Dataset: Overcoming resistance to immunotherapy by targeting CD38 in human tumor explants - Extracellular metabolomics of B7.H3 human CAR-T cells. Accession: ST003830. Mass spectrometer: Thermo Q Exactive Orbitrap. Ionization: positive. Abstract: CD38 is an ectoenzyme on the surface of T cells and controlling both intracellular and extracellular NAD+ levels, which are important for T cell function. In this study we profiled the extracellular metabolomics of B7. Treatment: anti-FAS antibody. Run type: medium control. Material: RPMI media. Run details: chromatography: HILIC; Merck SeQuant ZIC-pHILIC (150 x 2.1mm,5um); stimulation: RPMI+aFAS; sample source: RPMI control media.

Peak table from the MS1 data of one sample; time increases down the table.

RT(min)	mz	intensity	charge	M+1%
1.73	770.502	2.6e6	1	52
1.73	355.285	1.6e6	1	24
1.73	691.530	1.3e6	1	43
1.73	427.304	1.2e6	1	33
1.73	313.274	1.1e6	1	19
1.73	405.322	7.4e5	-	-
1.73	769.505	7.3e5	-	-
1.73	373.295	7.1e5	-	-
1.73	394.353	5.3e5	-	-
1.73	743.278	5.3e5	-	-
1.73	395.277	5.2e5	-	-
1.73	404.301	4.5e5	-	-
1.73	363.294	4.5e5	-	-
1.73	797.536	4.3e5	-	-
1.73	336.311	3.7e5	-	-
1.73	651.536	3.6e5	-	-
1.73	729.591	3.5e5	-	-
1.73	482.369	3.4e5	-	-
1.73	374.308	3.0e5	-	-
1.73	414.322	2.6e5	-	-
1.75	434.245	2.0e6	-	-
1.75	343.154	1.2e6	-	-
1.75	345.264	1.1e6	1	19
1.75	275.113	1.0e6	-	-
1.75	487.281	7.3e5	-	-
1.75	360.181	6.0e5	-	-
1.75	329.248	4.9e5	-	-
1.75	357.147	4.6e5	-	-
1.75	359.316	4.5e5	-	-
1.75	634.376	3.9e5	-	-
1.75	439.200	3.7e5	-	-
1.75	753.475	2.9e5	-	-
1.75	544.365	2.8e5	-	-
1.77	135.081	2.9e6	-	-
1.77	107.086	6.7e5	-	-
1.77	133.065	4.1e5	-	-
1.77	343.132	3.3e5	-	-
1.77	846.443	2.6e5	-	-
1.79	387.193	2.1e6	1	19
1.79	362.290	1.6e6	-	-
